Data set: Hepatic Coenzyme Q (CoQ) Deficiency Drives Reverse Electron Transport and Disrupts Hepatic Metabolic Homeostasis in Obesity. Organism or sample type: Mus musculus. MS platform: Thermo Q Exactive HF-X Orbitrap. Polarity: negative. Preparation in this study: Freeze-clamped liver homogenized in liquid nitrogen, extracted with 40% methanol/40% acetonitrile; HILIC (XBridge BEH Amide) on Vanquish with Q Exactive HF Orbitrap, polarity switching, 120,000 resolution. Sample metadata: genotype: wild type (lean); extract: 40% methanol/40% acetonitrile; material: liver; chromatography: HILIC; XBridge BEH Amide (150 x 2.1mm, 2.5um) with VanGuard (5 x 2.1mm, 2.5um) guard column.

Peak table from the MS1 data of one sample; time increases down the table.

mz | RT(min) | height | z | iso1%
251.961 | 13.44 | 2.0e4 | - | -
228.105 | 13.44 | 2.0e4 | - | -
94.964 | 13.44 | 1.8e4 | - | -
267.094 | 13.44 | 1.8e4 | - | -
253.958 | 13.44 | 1.4e4 | - | -
185.091 | 13.47 | 6.4e4 | - | -
229.081 | 13.47 | 2.9e4 | - | -
178.984 | 13.47 | 2.9e4 | - | -
313.186 | 13.47 | 1.7e4 | - | -
291.055 | 13.47 | 1.6e4 | - | -
303.088 | 13.47 | 1.3e4 | - | -
172.916 | 13.57 | 2.0e4 | - | -
278.001 | 13.57 | 1.8e4 | - | -
232.764 | 13.59 | 1.5e5 | - | -
230.766 | 13.59 | 9.9e4 | - | -
234.762 | 13.59 | 9.4e4 | - | -
203.835 | 13.59 | 9.3e4 | - | -
221.801 | 13.59 | 7.4e4 | - | -
138.860 | 13.59 | 4.1e4 | - | -
134.973 | 13.59 | 3.6e4 | - | -
116.918 | 13.59 | 3.1e4 | - | -
251.839 | 13.59 | 2.6e4 | - | -
78.967 | 13.59 | 2.6e4 | - | -
201.855 | 13.59 | 1.9e4 | - | -
173.962 | 13.59 | 1.6e4 | - | -
333.066 | 13.59 | 1.4e4 | - | -
95.980 | 13.61 | 1.7e5 | - | -
100.986 | 13.61 | 1.4e5 | - | -
96.977 | 13.61 | 1.3e5 | - | -
176.984 | 13.61 | 1.1e5 | - | -
82.030 | 13.61 | 1.1e5 | - | -
155.947 | 13.61 | 1.0e5 | - | -
223.799 | 13.61 | 9.3e4 | 1 | 8
114.921 | 13.61 | 9.1e4 | - | -
179.038 | 13.61 | 8.6e4 | - | -
205.833 | 13.61 | 7.9e4 | - | -
256.961 | 13.61 | 7.5e4 | - | -
114.920 | 13.61 | 5.7e4 | - | -
116.899 | 13.61 | 5.5e4 | - | -
156.944 | 13.61 | 5.5e4 | - | -
